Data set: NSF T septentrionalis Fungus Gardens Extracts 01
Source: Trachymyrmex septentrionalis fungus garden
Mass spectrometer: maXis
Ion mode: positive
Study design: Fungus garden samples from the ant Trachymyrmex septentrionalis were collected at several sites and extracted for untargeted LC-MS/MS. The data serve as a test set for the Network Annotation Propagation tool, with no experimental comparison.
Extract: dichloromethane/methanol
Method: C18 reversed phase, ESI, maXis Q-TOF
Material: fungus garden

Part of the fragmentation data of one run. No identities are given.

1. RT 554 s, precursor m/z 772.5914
strong (>30%): 184.074 257.226 275.236 292.262 300.290 574.519
medium (5-30%): 247.243 274.250 280.261 301.295 310.272 364.315 365.321 392.354 556.513 575.524 592.530 769.480

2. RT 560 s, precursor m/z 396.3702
strong (>30%): 185.133 187.147 199.146 201.161 213.164 227.177 241.196 255.215 256.216 299.271 396.371
medium (5-30%): 173.151 215.174 243.207 247.240 254.202 301.291 329.313

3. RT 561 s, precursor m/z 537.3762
strong (>30%): 537.372
medium (5-30%): 177.169 195.141 225.111 241.194 281.297 282.283 291.190 312.164 335.197 367.178 411.142 423.256 427.172 437.333 463.479 495.378 517.421

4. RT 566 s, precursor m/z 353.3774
strong (>30%): 270.278
medium (5-30%): 220.003 272.291 336.170

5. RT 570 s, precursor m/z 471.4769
strong (>30%): 469.383
medium (5-30%): 188.121 227.151 229.195 249.254 311.239 334.314 347.364 417.447
weak (<5%): 425.340 441.385 443.197 469.463

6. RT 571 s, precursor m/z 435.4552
strong (>30%): 417.370
medium (5-30%): 180.979 183.119 184.070 196.979 199.152 211.077 217.201 221.122 247.010 271.094 299.080 315.224 339.042 402.286 415.353 418.374 419.403

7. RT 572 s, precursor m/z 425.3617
strong (>30%): 425.362
medium (5-30%): 201.161 203.178 205.196 207.158 211.114 217.196 229.199 231.139 255.211 261.261 269.199 269.227 271.241 303.271 352.314 369.317 407.364

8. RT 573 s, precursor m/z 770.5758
strong (>30%): 184.074 290.248 308.260 572.501
medium (5-30%): 261.220 273.218 278.248 291.236 300.288 376.320 392.351 560.501 573.510 574.520 575.509 590.511 591.520 767.487

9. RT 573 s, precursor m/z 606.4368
strong (>30%): 276.158 322.166 323.167 434.295
medium (5-30%): 211.200 273.225 279.153 280.147 304.150 329.180 392.280 436.295 546.435 547.271 547.434 565.456 604.580 606.440

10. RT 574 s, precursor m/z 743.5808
strong (>30%): 184.073 405.313 601.518 602.531 603.528 604.537
medium (5-30%): 201.158 205.155 215.178 219.169 241.070 406.316 423.332 451.322 470.335 685.480 741.467 741.525

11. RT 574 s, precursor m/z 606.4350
strong (>30%): 276.158 304.157 322.164
medium (5-30%): 286.148 305.163 323.164 388.288 392.240 434.293 435.293 546.420 547.274 604.429 604.583
weak (<5%): 195.153 416.426 548.298 603.401

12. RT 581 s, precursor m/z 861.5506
strong (>30%): 415.173 471.237 527.300
medium (5-30%): 416.178 472.240 473.247 528.304 563.224 581.235 583.372 619.287 675.352 676.357 731.409 861.549
weak (<5%): 219.174 584.371 732.416

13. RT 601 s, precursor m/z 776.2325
strong (>30%): 299.061 355.070 356.069 359.028
medium (5-30%): 184.073 223.063 225.043 281.052 285.012 300.060 341.020 357.067 360.032 371.101 373.079 429.091 430.091 693.992

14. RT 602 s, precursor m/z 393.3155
strong (>30%): 193.160 227.138 268.180 269.191 393.319
medium (5-30%): 181.123 183.120 185.100 201.126 211.160 228.145 253.156 267.175 297.223 309.207 322.240 376.339 391.356

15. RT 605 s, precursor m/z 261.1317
strong (>30%): 261.130
medium (5-30%): 171.110 221.112

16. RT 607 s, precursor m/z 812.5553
strong (>30%): 599.503
medium (5-30%): 175.113 231.166 233.171 261.170 338.163 372.266 380.165 383.139 424.379 425.204 436.226 519.408 574.509 600.510 601.519 743.492 780.549

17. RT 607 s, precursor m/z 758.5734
strong (>30%): 184.072
medium (5-30%): 185.072 195.002 215.148 251.140 313.264 319.188 397.261 417.330 462.204 538.244 566.531 601.944 618.561 647.362 698.569 713.965 756.476

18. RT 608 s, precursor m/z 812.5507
strong (>30%): 203.126 261.161 283.121 362.159 380.166 436.230 493.294 599.503 600.510 809.575
medium (5-30%): 189.131 267.188 437.246 491.271 513.460 538.502 547.341 781.563

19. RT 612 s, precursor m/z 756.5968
strong (>30%): 184.072 276.270
medium (5-30%): 259.242 264.269 277.271 294.277 300.294 366.331 396.347 397.350 558.525 559.526 560.537 576.536
weak (<5%): 295.283 301.286 378.336

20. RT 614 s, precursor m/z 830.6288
strong (>30%): 650.569
medium (5-30%): 237.172 288.161 294.241 296.230 312.237 329.219 330.270 336.170 343.276 498.411 649.460 651.583 652.581 668.578 670.596 770.550 816.657

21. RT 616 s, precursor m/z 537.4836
strong (>30%): 537.485
medium (5-30%): 189.088 212.149 221.119 257.161 283.052 283.166 283.276 341.296 357.070 364.385 442.327 445.343 464.986 469.405 470.747 534.493 535.372

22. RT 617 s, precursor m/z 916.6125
strong (>30%): 591.259 916.615
medium (5-30%): 269.177 360.179 435.270 505.701 551.263 552.261 607.263 609.273 624.248 639.282 640.284 642.266 789.972 856.586 901.526 913.681

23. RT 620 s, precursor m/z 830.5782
strong (>30%): 830.578
medium (5-30%): 334.165 650.564 658.427 770.551 828.581
weak (<5%): 191.111 270.154 307.161 335.169 336.167 352.170 353.176 355.286 363.189 455.328 719.463 771.550

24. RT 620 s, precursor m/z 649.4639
strong (>30%): 649.464
medium (5-30%): 208.203 213.072 253.184 266.131 266.260 294.131 337.259 339.295 478.321 535.326 536.319 537.352 538.325 587.447 589.446 647.435 647.536

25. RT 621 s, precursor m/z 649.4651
strong (>30%): 213.076 589.444 647.445 649.461
medium (5-30%): 190.127 195.070 211.054 263.230 305.168 354.163 423.209 424.189 535.322 537.332 537.362 538.340 588.438 590.448

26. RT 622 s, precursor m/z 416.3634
strong (>30%): 191.107 416.365
medium (5-30%): 188.208 189.123 192.106 192.136 233.014 373.310 375.053

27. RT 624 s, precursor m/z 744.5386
strong (>30%): 744.541
medium (5-30%): 253.106 290.138 308.153 572.381 599.510 600.508 601.512 632.410 684.516 742.519
weak (<5%): 207.091 251.090 305.172 600.596 603.536 682.505 741.558

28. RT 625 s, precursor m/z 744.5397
strong (>30%): 744.541
medium (5-30%): 191.180 251.086 252.100 308.150 599.502 600.510 601.516 632.408 684.518 742.523
weak (<5%): 325.312 460.271 572.385 584.484 633.412 685.523 741.518

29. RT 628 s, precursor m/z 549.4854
strong (>30%): 549.481
medium (5-30%): 282.275 341.952 545.958
weak (<5%): 181.054 182.059 188.144 191.133 264.146 278.260 299.920 351.180 365.296 403.942 464.484 504.494 528.489 547.538

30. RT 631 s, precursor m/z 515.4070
strong (>30%): 483.380 484.382 515.407
weak (<5%): 485.404

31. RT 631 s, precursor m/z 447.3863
strong (>30%): 213.162 393.351 411.362
medium (5-30%): 185.131 196.126 211.146 219.212 226.164 247.240 253.193 271.217 271.238 272.216 299.269 353.318 383.362 394.354 399.246

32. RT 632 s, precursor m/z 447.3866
strong (>30%): 393.350
medium (5-30%): 183.109 185.137 212.143 213.159 223.143 225.170 239.176 241.191 253.197 254.199 281.226 309.255 311.216 326.307 351.290 394.358 412.361

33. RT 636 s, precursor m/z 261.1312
strong (>30%): 261.132
medium (5-30%): 183.084 184.103 191.097 205.984 208.894
weak (<5%): 241.160

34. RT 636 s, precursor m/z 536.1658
strong (>30%): 281.051 299.060
medium (5-30%): 223.061 241.098 282.274 283.040 283.278 300.063 301.061 326.968 344.971 359.028 363.187 415.031 416.037 448.418 533.490 534.480

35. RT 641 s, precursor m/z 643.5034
strong (>30%): 177.086 193.120 337.234 365.194
medium (5-30%): 178.100 261.222 263.160 265.188 297.247 325.128 331.191 338.234 481.263 497.382 565.531 640.948 641.516 641.578

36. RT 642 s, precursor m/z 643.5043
strong (>30%): 177.093 193.121 337.234 365.194 497.387 641.561
medium (5-30%): 189.073 203.173 210.158 321.230 338.236 349.191 354.267 361.192 366.195 561.492 600.418 641.503

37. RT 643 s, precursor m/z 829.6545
strong (>30%): 411.364 429.374
medium (5-30%): 239.235 383.283 401.287 412.364 413.366 430.374 431.373 523.366 597.480 599.491 705.502 827.584 827.708 829.655
weak (<5%): 190.147 215.142

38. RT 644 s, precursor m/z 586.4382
strong (>30%): 418.249 474.313
medium (5-30%): 362.192 475.317 530.372 531.376
weak (<5%): 419.254

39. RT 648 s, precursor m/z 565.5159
strong (>30%): 282.276 565.519
medium (5-30%): 195.138 213.163 250.252 264.277 265.270 283.289 284.177 310.311 312.316 337.041 341.084 349.188 443.224 534.407 562.513 563.491

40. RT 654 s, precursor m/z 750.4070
strong (>30%): 709.384 710.380 711.380
medium (5-30%): 257.235 337.250 411.263 491.312 565.544 712.379 747.586
weak (<5%): 215.183 224.060 233.177 301.176 312.062 417.337 549.389 748.608

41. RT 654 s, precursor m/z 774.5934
strong (>30%): 511.363 512.369 774.598
medium (5-30%): 221.082 225.047 267.086 279.177 293.190 429.372 494.482 497.328 513.369 514.391 555.423 600.418 603.394 693.993 705.553

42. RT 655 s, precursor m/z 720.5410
strong (>30%): 608.417 609.415 720.544
medium (5-30%): 177.137 178.180 205.193 256.229 268.252 323.308 324.141 419.252 432.293 471.507 496.285 548.394 603.534 717.540 718.607

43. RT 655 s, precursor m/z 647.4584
strong (>30%): 193.121 647.453
medium (5-30%): 168.994 175.148 191.063 201.133 221.000 281.052 285.152 321.253 347.263 441.283 463.413 483.477 509.397 575.222 592.405 645.596

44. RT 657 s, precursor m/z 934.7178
strong (>30%): 520.127 596.169 653.183 680.500 793.605 845.625 846.618 915.698 916.710 931.232 931.695 932.221 932.493 932.695 932.770
medium (5-30%): 654.200 655.179 931.632

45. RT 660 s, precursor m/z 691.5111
strong (>30%): 691.507
medium (5-30%): 465.246 575.498 577.370 579.387 597.484 688.538 689.492 689.598
weak (<5%): 223.051 256.231 339.175 375.312 435.309 437.328 509.830 580.377 580.435

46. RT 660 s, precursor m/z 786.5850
strong (>30%): 786.588
medium (5-30%): 184.077 214.140 246.149 280.097 318.146 336.145 475.277 575.518 593.291 614.076 674.463 675.451 784.572 784.625 784.689
weak (<5%): 375.272 783.198

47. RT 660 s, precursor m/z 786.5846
strong (>30%): 786.582
medium (5-30%): 784.576
weak (<5%): 177.127 195.112 205.187 234.228 235.092 303.193 323.287 381.283 381.356 454.259 525.431 554.405 674.455 756.587 783.630 784.128

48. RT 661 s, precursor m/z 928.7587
strong (>30%): 261.223 299.056 355.074 356.076 357.071 359.024 430.097 589.167 591.172 594.163 598.493 599.496 613.487 648.184 649.187 650.178 653.179 655.237

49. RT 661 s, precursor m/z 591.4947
strong (>30%): 307.225 591.496
medium (5-30%): 192.101 209.026 236.208 308.179 308.225 308.245 335.255 485.243 513.382 514.409 529.392 588.520 588.573 589.418 589.556 589.657

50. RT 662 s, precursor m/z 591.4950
strong (>30%): 591.494
medium (5-30%): 171.001 201.127 225.048 236.942 267.123 281.216 284.241 297.130 307.230 308.229 463.215 577.570 588.565 588.756 589.362 589.474 589.523

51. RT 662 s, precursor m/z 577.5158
strong (>30%): 297.167 577.517
medium (5-30%): 209.127 221.078 238.121 295.185 298.171 310.310 449.457 478.310 537.398 539.479 540.431 541.464 548.500 575.370 575.463 575.531

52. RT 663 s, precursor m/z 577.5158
strong (>30%): 297.166 541.451 577.516
medium (5-30%): 209.115 210.082 259.215 287.269 326.161 419.310 430.328 439.417 477.331 527.403 542.391 542.455 574.487 574.518 575.499

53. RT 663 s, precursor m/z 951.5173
strong (>30%): 615.250 671.178 893.549 894.551
medium (5-30%): 337.233 465.352 539.234 560.326 594.231 600.279 616.261 627.490 676.163 895.551 948.608 948.683 949.464 949.594

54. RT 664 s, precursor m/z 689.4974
strong (>30%): 689.495
medium (5-30%): 197.084 222.047 351.259 393.140 411.244 465.241 577.379 578.357 579.372 579.415 653.271
weak (<5%): 241.131 242.077 297.155 377.232 422.274 575.497

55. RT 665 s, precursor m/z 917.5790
strong (>30%): 639.279 640.279 917.571
medium (5-30%): 537.231 538.251 579.259 580.259 589.250 601.520 608.258 637.273 641.282 642.249 799.565 903.548 913.722 914.659 915.741

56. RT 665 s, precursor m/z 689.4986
strong (>30%): 689.495
medium (5-30%): 195.098 224.075 290.286 361.205 366.293 397.307 397.404 411.228 464.438 531.378 549.395 569.530 577.381 578.372 578.404 627.520 687.559

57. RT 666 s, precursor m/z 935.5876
strong (>30%): 639.282 657.287 933.487 935.596
medium (5-30%): 257.082 594.275 638.289 640.281 653.182 655.187 656.288 658.291 707.537 804.629 805.607 931.485 932.492 933.726

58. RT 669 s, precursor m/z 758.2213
strong (>30%): 184.073 281.051 299.061 341.019 355.070 359.030 415.034
medium (5-30%): 225.042 239.093 285.010 300.062 301.059 344.975 356.068 360.024 361.027 416.042 429.090

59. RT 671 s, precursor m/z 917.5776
strong (>30%): 639.281 640.285 917.579
medium (5-30%): 552.266 579.262 580.259 607.251 621.235 638.269 641.288 799.551 885.559
weak (<5%): 602.524 622.237 800.553 858.569 859.557 886.552

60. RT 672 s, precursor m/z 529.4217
strong (>30%): 497.392 529.420
medium (5-30%): 253.138 274.138 326.044 449.477 498.400
weak (<5%): 418.438 481.280 508.042 527.209
